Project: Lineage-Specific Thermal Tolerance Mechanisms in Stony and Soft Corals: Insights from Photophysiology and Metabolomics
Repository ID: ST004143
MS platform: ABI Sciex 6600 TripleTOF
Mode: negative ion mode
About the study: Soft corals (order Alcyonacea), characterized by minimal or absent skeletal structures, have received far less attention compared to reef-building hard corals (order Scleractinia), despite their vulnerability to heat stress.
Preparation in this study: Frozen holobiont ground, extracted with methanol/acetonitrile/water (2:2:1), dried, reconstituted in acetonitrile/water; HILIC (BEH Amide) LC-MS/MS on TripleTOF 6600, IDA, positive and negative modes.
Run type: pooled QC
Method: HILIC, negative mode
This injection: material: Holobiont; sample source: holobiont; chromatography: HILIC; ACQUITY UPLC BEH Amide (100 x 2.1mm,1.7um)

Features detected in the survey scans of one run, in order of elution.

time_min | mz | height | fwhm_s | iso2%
4.22 | 332.143 | 2.6e3 | 5 | -
4.22 | 299.003 | 2.2e3 | 12 | -
4.23 | 301.024 | 1.3e4 | 13 | -
4.23 | 236.990 | 1.0e4 | 15 | -
4.23 | 317.001 | 9.5e3 | 13 | -
4.23 | 303.022 | 4.8e3 | 12 | -
4.23 | 274.991 | 2.7e3 | 12 | 23
4.23 | 339.128 | 2.6e3 | 5 | -
4.24 | 343.034 | 2.2e4 | 13 | -
4.24 | 516.998 | 3.0e3 | 11 | 24
4.25 | 359.011 | 3.8e4 | 12 | -
4.25 | 346.034 | 2.4e3 | 11 | -
4.26 | 462.227 | 2.4e3 | 4 | -
4.27 | 302.025 | 5.1e3 | 12 | -
4.27 | 212.084 | 4.4e3 | 5 | -
4.27 | 501.021 | 3.0e3 | 11 | -
4.28 | 374.989 | 1.5e4 | 12 | -
4.28 | 174.991 | 1.4e4 | 66 | -
4.28 | 372.174 | 7.5e3 | 4 | -
4.28 | 241.080 | 3.0e3 | 11 | -
4.30 | 344.035 | 8.6e3 | 11 | -
4.30 | 345.032 | 8.3e3 | 11 | -
4.30 | 430.083 | 5.6e3 | 4 | 22
4.30 | 76.970 | 3.9e3 | 31 | -
4.30 | 259.012 | 3.9e3 | 11 | -
4.30 | 332.978 | 3.9e3 | 12 | -
4.30 | 414.107 | 3.0e3 | 4 | 36
4.30 | 446.060 | 2.9e3 | 4 | -
4.30 | 318.996 | 2.8e3 | 3 | -
4.30 | 388.075 | 2.2e3 | 4 | -
4.31 | 272.097 | 2.1e4 | 6 | 18
4.31 | 288.074 | 1.9e4 | 6 | 2
4.31 | 246.064 | 4.6e3 | 4 | -
4.31 | 212.082 | 4.2e3 | 6 | -
4.32 | 157.060 | 2.3e4 | 3 | -
4.32 | 184.071 | 2.0e4 | 3 | -
4.32 | 444.241 | 7.4e3 | 3 | -
4.32 | 442.263 | 6.0e3 | 3 | -
4.32 | 113.071 | 5.4e3 | 3 | -
4.32 | 458.256 | 4.9e3 | 3 | -
4.32 | 383.100 | 4.8e3 | 6 | -
4.32 | 357.211 | 3.8e3 | 3 | -
4.32 | 428.247 | 3.7e3 | 4 | -
4.32 | 300.047 | 2.5e3 | 4 | -
4.32 | 508.145 | 2.3e3 | 8 | -
4.33 | 164.070 | 3.2e4 | 8 | -
4.33 | 227.138 | 4.0e3 | 10 | -
4.33 | 147.044 | 3.7e3 | 5 | -
4.33 | 179.055 | 3.3e3 | 3 | -
4.34 | 283.162 | 5.5e3 | 6 | -
4.34 | 129.680 | 2.3e3 | 7 | -
4.35 | 919.471 | 4.1e3 | 3 | -
4.36 | 1112.714 | 3.1e4 | 2 | 35
4.36 | 247.164 | 2.2e4 | 6 | -
4.36 | 763.467 | 2.0e4 | 4 | -
4.36 | 410.246 | 1.3e4 | 4 | -
4.36 | 529.305 | 1.1e4 | 4 | -
4.36 | 646.387 | 1.0e4 | 3 | -
4.36 | 102.055 | 9.7e3 | 5 | -
4.36 | 178.070 | 7.7e3 | 6 | -
4.36 | 903.492 | 6.0e3 | 4 | 24
4.36 | 318.102 | 5.4e3 | 6 | -
4.36 | 786.411 | 4.7e3 | 4 | -
4.36 | 295.148 | 3.8e3 | 5 | -
4.36 | 919.462 | 3.7e3 | 4 | -
4.36 | 669.333 | 3.6e3 | 3 | -
4.36 | 1020.567 | 3.6e3 | 4 | 36
4.36 | 802.392 | 3.4e3 | 4 | -
4.36 | 1137.645 | 3.0e3 | 4 | 30
4.36 | 1036.541 | 2.8e3 | 3 | 43
4.37 | 518.256 | 1.6e4 | 4 | 4
4.37 | 116.071 | 3.7e3 | 7 | -
4.37 | 685.315 | 2.5e3 | 6 | -
4.38 | 597.319 | 4.9e3 | 5 | -
4.39 | 598.348 | 5.4e3 | 4 | -
4.40 | 513.298 | 3.3e3 | 4 | -
4.42 | 351.174 | 2.4e4 | 5 | -
4.42 | 220.081 | 9.0e3 | 6 | -
4.42 | 387.221 | 7.8e3 | 4 | -
4.42 | 428.248 | 7.7e3 | 5 | -
4.42 | 240.061 | 7.5e3 | 9 | -
4.42 | 319.107 | 5.4e3 | 4 | -
4.42 | 715.393 | 5.0e3 | 4 | -
4.42 | 515.157 | 4.2e3 | 6 | -
4.42 | 60.017 | 3.5e3 | 165 | -
4.42 | 474.252 | 2.1e3 | 6 | -
4.43 | 399.221 | 5.3e3 | 4 | -
4.43 | 514.248 | 3.9e3 | 4 | -
4.43 | 414.233 | 3.6e3 | 6 | -
4.43 | 187.071 | 3.4e3 | 10 | -
4.43 | 119.034 | 3.0e3 | 7 | -
4.43 | 328.185 | 2.6e3 | 7 | -
4.43 | 403.215 | 2.3e3 | 7 | -
4.43 | 314.168 | 2.3e3 | 6 | -
4.44 | 231.097 | 9.8e3 | 4 | -
4.44 | 211.028 | 9.4e3 | 6 | -
4.44 | 305.016 | 7.2e3 | 5 | -
4.44 | 385.160 | 2.2e3 | 4 | -
4.44 | 411.233 | 2.2e3 | 3 | -
4.45 | 288.074 | 1.3e4 | 8 | 4
4.45 | 161.044 | 9.2e3 | 5 | -
4.45 | 226.081 | 6.8e3 | 7 | -
4.45 | 146.045 | 6.4e3 | 4 | -
4.45 | 310.174 | 5.4e3 | 3 | -
4.45 | 253.057 | 5.2e3 | 4 | -
4.45 | 242.149 | 4.1e3 | 5 | -
4.45 | 177.039 | 3.2e3 | 7 | -
4.45 | 274.095 | 3.1e3 | 8 | -
4.45 | 455.137 | 3.1e3 | 6 | -
4.45 | 378.995 | 2.5e3 | 10 | -
4.45 | 218.064 | 2.4e3 | 6 | -
4.46 | 220.994 | 7.0e3 | 21 | -
4.46 | 303.023 | 5.8e3 | 16 | -
4.46 | 157.034 | 5.8e3 | 23 | -
4.46 | 501.021 | 4.9e3 | 11 | -
4.46 | 430.084 | 4.5e3 | 7 | 21
4.46 | 222.097 | 4.3e3 | 4 | -
4.46 | 246.064 | 3.8e3 | 4 | -
4.46 | 515.277 | 3.3e3 | 5 | -
4.46 | 188.055 | 3.1e3 | 4 | -
4.46 | 626.346 | 2.9e3 | 3 | -
4.46 | 215.066 | 2.8e3 | 5 | -
4.46 | 212.081 | 2.6e3 | 10 | -
4.46 | 446.062 | 2.4e3 | 7 | -
4.46 | 414.106 | 2.3e3 | 9 | -
4.46 | 142.050 | 2.2e3 | 4 | -
4.47 | 374.989 | 2.4e4 | 15 | -
4.47 | 317.001 | 1.2e4 | 17 | -
4.47 | 159.014 | 9.7e3 | 61 | -
4.47 | 256.058 | 6.3e3 | 4 | -
4.47 | 173.011 | 5.4e3 | 24 | -
4.47 | 273.099 | 4.2e3 | 6 | -
4.47 | 258.057 | 2.5e3 | 3 | -
4.48 | 343.034 | 3.2e4 | 16 | 36
4.48 | 301.024 | 1.6e4 | 18 | -
4.48 | 516.998 | 4.9e3 | 14 | 20
4.48 | 204.026 | 3.7e3 | 23 | -
4.48 | 416.107 | 2.2e3 | 5 | -
4.50 | 174.991 | 1.9e4 | 39 | -
4.50 | 236.991 | 1.0e4 | 27 | -
4.50 | 219.003 | 6.9e3 | 23 | -
4.50 | 302.025 | 6.0e3 | 15 | -
4.50 | 283.076 | 5.1e3 | 6 | -
4.50 | 318.997 | 3.8e3 | 19 | -
4.50 | 299.003 | 2.8e3 | 17 | -
4.50 | 459.011 | 2.7e3 | 13 | 55
4.50 | 315.036 | 2.4e3 | 8 | -
4.51 | 502.023 | 2.3e3 | 8 | -
4.52 | 182.030 | 8.6e3 | 5 | -
4.52 | 139.025 | 5.6e3 | 5 | -
4.52 | 332.979 | 5.0e3 | 16 | -
4.52 | 814.296 | 2.9e3 | 4 | -
4.52 | 318.004 | 2.8e3 | 19 | -
4.52 | 276.016 | 2.7e3 | 8 | -
4.53 | 365.119 | 8.8e3 | 4 | 17
4.53 | 189.102 | 7.1e3 | 4 | -
4.53 | 187.107 | 6.9e3 | 4 | -
4.53 | 273.116 | 5.7e3 | 4 | -
4.53 | 381.095 | 4.2e3 | 4 | -
4.53 | 266.070 | 3.4e3 | 6 | 12
4.53 | 265.118 | 2.8e3 | 4 | -
4.53 | 158.118 | 2.2e3 | 4 | -
4.54 | 309.110 | 1.0e4 | 3 | -
4.54 | 686.954 | 5.4e3 | 4 | -
4.55 | 402.088 | 4.7e3 | 4 | -
4.55 | 405.174 | 3.5e3 | 4 | -
4.56 | 61.988 | 2.9e4 | 51 | -
4.57 | 815.420 | 9.5e3 | 3 | 11
4.57 | 875.439 | 7.8e3 | 3 | 12
4.58 | 274.991 | 4.3e3 | 22 | -
4.58 | 245.113 | 2.4e3 | 8 | -
4.60 | 691.326 | 2.6e3 | 4 | -
4.62 | 259.012 | 1.2e4 | 7 | -
4.63 | 132.981 | 2.2e3 | 55 | -
4.65 | 413.101 | 1.1e4 | 6 | -
4.65 | 395.091 | 6.0e3 | 4 | -
4.65 | 148.042 | 2.8e3 | 14 | -
4.66 | 787.389 | 8.3e3 | 3 | 8
4.66 | 241.081 | 7.7e3 | 6 | -
4.67 | 847.408 | 6.8e3 | 3 | 14
4.67 | 487.119 | 5.2e3 | 3 | -
4.67 | 270.096 | 2.8e3 | 4 | -
4.67 | 237.992 | 2.7e3 | 22 | -
4.68 | 342.071 | 7.1e3 | 6 | -
4.68 | 505.129 | 6.0e3 | 3 | -
4.68 | 236.007 | 5.2e3 | 4 | -
4.68 | 309.041 | 4.2e3 | 3 | -
4.68 | 494.115 | 3.4e3 | 4 | -
4.68 | 251.984 | 3.3e3 | 4 | -
4.68 | 238.989 | 3.2e3 | 18 | -
4.68 | 185.020 | 3.1e3 | 4 | -
4.70 | 176.000 | 4.5e3 | 4 | -
4.70 | 79.957 | 3.1e3 | 5 | -
4.70 | 341.111 | 2.5e3 | 4 | -
4.71 | 215.065 | 5.2e3 | 5 | -
4.71 | 260.021 | 3.2e3 | 5 | -
4.72 | 124.007 | 1.9e4 | 5 | -
4.72 | 232.117 | 1.1e4 | 5 | -
4.72 | 385.102 | 8.7e3 | 5 | -
4.72 | 188.055 | 3.6e3 | 6 | -
4.72 | 172.097 | 2.4e3 | 5 | -
4.73 | 128.034 | 2.7e4 | 3 | -
4.73 | 189.039 | 6.8e3 | 3 | -
4.73 | 381.081 | 2.6e3 | 8 | -
4.73 | 359.190 | 2.5e3 | 8 | -
4.73 | 558.344 | 2.3e3 | 3 | -
4.74 | 586.315 | 1.8e4 | 4 | 6
4.74 | 308.095 | 5.4e3 | 3 | -
4.74 | 335.060 | 2.6e3 | 9 | -
4.75 | 366.106 | 1.7e4 | 7 | -
4.75 | 369.116 | 1.2e4 | 8 | 5
4.75 | 283.027 | 7.7e3 | 17 | -
4.75 | 242.050 | 5.1e3 | 12 | -
4.75 | 173.055 | 3.8e3 | 4 | -
4.75 | 363.072 | 2.9e3 | 6 | -
4.75 | 155.045 | 2.9e3 | 4 | -
4.75 | 568.305 | 2.2e3 | 5 | -
4.76 | 181.069 | 3.6e3 | 5 | -
4.76 | 175.022 | 2.8e3 | 10 | -
4.77 | 663.273 | 1.1e4 | 4 | 8
4.77 | 158.044 | 7.3e3 | 4 | -
4.77 | 1185.655 | 4.3e3 | 3 | -
4.77 | 193.034 | 3.7e3 | 9 | -
4.78 | 206.047 | 5.6e3 | 5 | -
4.78 | 531.238 | 5.2e3 | 3 | -
4.78 | 515.278 | 3.2e3 | 4 | -
4.79 | 218.102 | 9.4e3 | 6 | -
4.81 | 295.059 | 2.3e4 | 3 | -
4.81 | 181.070 | 3.9e3 | 11 | -
4.81 | 283.262 | 2.1e3 | 62 | -
4.82 | 635.301 | 2.2e3 | 3 | -
4.83 | 215.031 | 4.0e3 | 13 | -
4.83 | 337.076 | 2.7e3 | 4 | -
4.83 | 210.087 | 2.4e3 | 3 | -
4.83 | 351.074 | 2.3e3 | 6 | -
4.83 | 443.151 | 2.2e3 | 4 | -
4.83 | 242.075 | 2.1e3 | 9 | -
4.85 | 245.113 | 1.8e4 | 4 | -
4.86 | 313.111 | 2.0e4 | 6 | 3
4.86 | 291.065 | 4.8e3 | 6 | -
4.86 | 237.088 | 4.0e3 | 6 | -
4.86 | 161.044 | 3.0e3 | 14 | -
4.86 | 239.073 | 2.1e3 | 13 | -
4.87 | 441.139 | 2.2e4 | 5 | -
4.87 | 179.055 | 2.2e4 | 13 | -
4.87 | 289.067 | 1.3e4 | 5 | -
4.87 | 316.086 | 1.3e4 | 6 | -
4.87 | 440.141 | 6.3e3 | 5 | -
4.87 | 416.212 | 3.0e3 | 6 | -
4.87 | 462.090 | 2.9e3 | 3 | -
4.87 | 515.173 | 2.9e3 | 4 | -
4.87 | 278.979 | 2.5e3 | 13 | -
4.87 | 357.063 | 2.3e3 | 6 | -
4.87 | 274.059 | 2.2e3 | 8 | -
4.88 | 265.146 | 1.6e4 | 39 | -
4.88 | 180.063 | 3.2e3 | 11 | -
4.89 | 532.160 | 4.1e4 | 4 | 5
4.89 | 116.071 | 2.3e4 | 8 | -
4.89 | 469.164 | 1.1e4 | 4 | -
4.89 | 505.140 | 5.3e3 | 4 | 35
4.89 | 258.081 | 4.1e3 | 8 | -
4.89 | 567.380 | 2.2e3 | 4 | -
4.90 | 138.019 | 3.8e3 | 108 | -
4.92 | 345.128 | 2.5e3 | 4 | -
4.93 | 358.197 | 2.3e3 | 4 | -
4.94 | 367.025 | 9.7e3 | 4 | 11
4.94 | 474.218 | 2.8e3 | 4 | -
4.95 | 295.116 | 2.6e4 | 5 | 3
4.95 | 367.137 | 6.5e3 | 6 | -
4.95 | 251.127 | 3.8e3 | 5 | -
4.95 | 400.215 | 2.5e3 | 3 | -
4.95 | 307.082 | 2.2e3 | 3 | -
4.96 | 119.034 | 1.2e4 | 4 | -
4.96 | 247.062 | 1.2e4 | 3 | -
4.96 | 223.007 | 5.3e3 | 4 | -
4.96 | 246.066 | 2.8e3 | 2 | -
4.98 | 405.195 | 7.9e3 | 4 | -
4.98 | 430.226 | 4.0e3 | 4 | -
4.98 | 586.317 | 2.4e3 | 5 | -
4.99 | 456.290 | 6.3e3 | 5 | -
4.99 | 402.113 | 5.3e3 | 5 | 36
4.99 | 487.248 | 3.8e3 | 4 | -
4.99 | 158.044 | 2.7e3 | 4 | -
4.99 | 173.055 | 2.4e3 | 6 | -
5.00 | 351.096 | 2.3e3 | 4 | -
5.01 | 331.088 | 2.7e3 | 6 | -
5.02 | 116.929 | 6.1e3 | 51 | -
5.02 | 215.066 | 2.2e3 | 6 | -
5.03 | 449.200 | 4.9e3 | 4 | -
5.04 | 193.070 | 7.5e3 | 4 | -
5.04 | 372.210 | 3.0e3 | 2 | -
5.05 | 114.055 | 6.8e3 | 7 | -
5.05 | 648.343 | 6.7e3 | 4 | -
5.05 | 244.092 | 5.0e3 | 3 | -
5.05 | 157.097 | 3.6e3 | 9 | -
5.05 | 878.516 | 3.3e3 | 4 | -
5.05 | 650.339 | 3.0e3 | 4 | -
5.06 | 612.366 | 3.2e4 | 4 | -
5.06 | 676.362 | 1.2e4 | 6 | 3
5.06 | 353.987 | 5.8e3 | 3 | -
5.06 | 223.080 | 2.2e3 | 5 | -
5.08 | 613.356 | 3.5e4 | 4 | -
5.09 | 624.192 | 6.8e3 | 4 | 8
5.10 | 304.031 | 1.1e4 | 4 | -
5.10 | 642.175 | 4.8e3 | 2 | -
5.10 | 274.102 | 2.6e3 | 3 | -
5.11 | 194.904 | 5.3e3 | 15 | -
5.12 | 158.081 | 5.0e3 | 4 | -
5.13 | 679.300 | 2.0e4 | 6 | -
5.13 | 468.106 | 1.7e4 | 4 | -
5.13 | 300.154 | 3.2e3 | 9 | -
5.13 | 813.405 | 2.4e3 | 4 | -
5.14 | 679.297 | 1.0e4 | 6 | -
5.14 | 405.109 | 4.2e3 | 6 | -
5.15 | 245.149 | 9.2e3 | 5 | -
5.15 | 319.184 | 4.4e3 | 4 | -
5.15 | 200.091 | 4.2e3 | 4 | -
5.15 | 405.113 | 3.2e3 | 6 | -
5.15 | 321.164 | 2.9e3 | 4 | -
5.15 | 259.164 | 2.8e3 | 4 | -
5.15 | 667.132 | 2.7e3 | 3 | -
5.16 | 316.086 | 6.7e3 | 6 | -
5.16 | 330.139 | 5.8e3 | 4 | -
5.16 | 879.559 | 3.7e3 | 4 | -
5.16 | 506.223 | 2.9e3 | 4 | -
5.16 | 691.356 | 2.7e3 | 5 | -
5.18 | 289.068 | 2.4e3 | 6 | -
5.19 | 476.232 | 2.0e4 | 4 | -
5.19 | 315.128 | 1.2e4 | 3 | -
5.19 | 514.259 | 9.5e3 | 3 | 8
5.19 | 458.220 | 6.5e3 | 4 | -
5.19 | 628.360 | 6.4e3 | 3 | -
5.19 | 313.111 | 5.7e3 | 5 | -
5.19 | 441.138 | 2.7e3 | 4 | -
5.19 | 503.242 | 2.2e3 | 5 | -
5.20 | 211.028 | 2.6e4 | 5 | 6
5.20 | 167.019 | 5.6e3 | 3 | -
5.20 | 515.176 | 3.7e3 | 5 | -
5.20 | 443.244 | 3.2e3 | 5 | -
5.20 | 612.399 | 3.0e3 | 2 | -
5.20 | 416.211 | 2.9e3 | 5 | -
5.20 | 487.247 | 2.8e3 | 9 | -
5.20 | 671.368 | 2.5e3 | 4 | -
5.21 | 295.116 | 4.2e4 | 9 | -
5.21 | 251.127 | 6.6e3 | 9 | -
5.21 | 749.450 | 3.0e3 | 2 | -
5.21 | 229.082 | 2.8e3 | 10 | -
5.21 | 396.122 | 2.4e3 | 4 | -
5.22 | 353.009 | 1.2e4 | 3 | 8
5.22 | 402.196 | 4.7e3 | 5 | -
5.23 | 231.097 | 8.7e3 | 4 | -
5.23 | 428.138 | 6.7e3 | 4 | -
5.23 | 488.156 | 2.5e3 | 4 | -
5.24 | 548.238 | 2.9e3 | 4 | -
5.25 | 491.134 | 1.5e4 | 4 | -
5.25 | 256.092 | 4.7e3 | 2 | -
5.25 | 406.995 | 4.2e3 | 3 | -
5.25 | 344.181 | 2.7e3 | 4 | -
5.26 | 194.904 | 4.7e3 | 4 | -
5.26 | 430.228 | 3.2e3 | 5 | -
5.26 | 429.230 | 2.6e3 | 7 | -
5.26 | 172.957 | 2.3e3 | 7 | -
5.28 | 462.086 | 5.2e3 | 6 | -
5.28 | 506.223 | 3.1e3 | 4 | -
5.28 | 250.143 | 2.2e3 | 47 | -
5.29 | 415.118 | 2.7e4 | 4 | -
5.29 | 388.096 | 2.3e3 | 4 | -
5.30 | 597.209 | 3.4e4 | 3 | -
5.30 | 348.054 | 1.2e4 | 3 | -
5.30 | 344.005 | 1.1e4 | 2 | -
5.30 | 374.201 | 7.0e3 | 4 | -
5.30 | 511.149 | 5.6e3 | 2 | -
5.30 | 329.059 | 4.8e3 | 2 | -
5.30 | 307.074 | 4.4e3 | 2 | -
5.30 | 326.073 | 4.2e3 | 3 | -
5.30 | 673.228 | 4.1e3 | 2 | -
5.30 | 145.013 | 3.9e3 | 4 | -
5.30 | 497.153 | 3.0e3 | 3 | -
5.30 | 347.055 | 2.7e3 | 3 | -
5.31 | 150.055 | 2.7e4 | 3 | -
5.31 | 611.225 | 1.7e4 | 3 | -
5.31 | 226.071 | 1.4e4 | 3 | -
5.31 | 200.092 | 1.0e4 | 3 | -
5.31 | 742.406 | 8.1e3 | 3 | -
5.31 | 182.081 | 6.7e3 | 3 | -
5.31 | 167.058 | 5.9e3 | 3 | -
5.31 | 168.066 | 4.8e3 | 3 | -
5.31 | 243.312 | 4.4e3 | 3 | -
5.31 | 270.077 | 3.7e3 | 3 | -
5.31 | 641.343 | 2.7e3 | 3 | -
5.31 | 530.256 | 2.5e3 | 3 | -
5.32 | 615.307 | 5.0e3 | 3 | -
5.32 | 396.122 | 2.8e3 | 4 | -
5.33 | 306.020 | 3.8e3 | 3 | -
5.33 | 205.082 | 3.8e3 | 3 | -
5.33 | 339.901 | 2.8e3 | 26 | -
5.33 | 927.473 | 2.4e3 | 4 | -
5.34 | 683.441 | 3.8e3 | 4 | -
5.35 | 211.028 | 3.8e4 | 8 | 5
5.35 | 264.053 | 4.8e3 | 3 | -
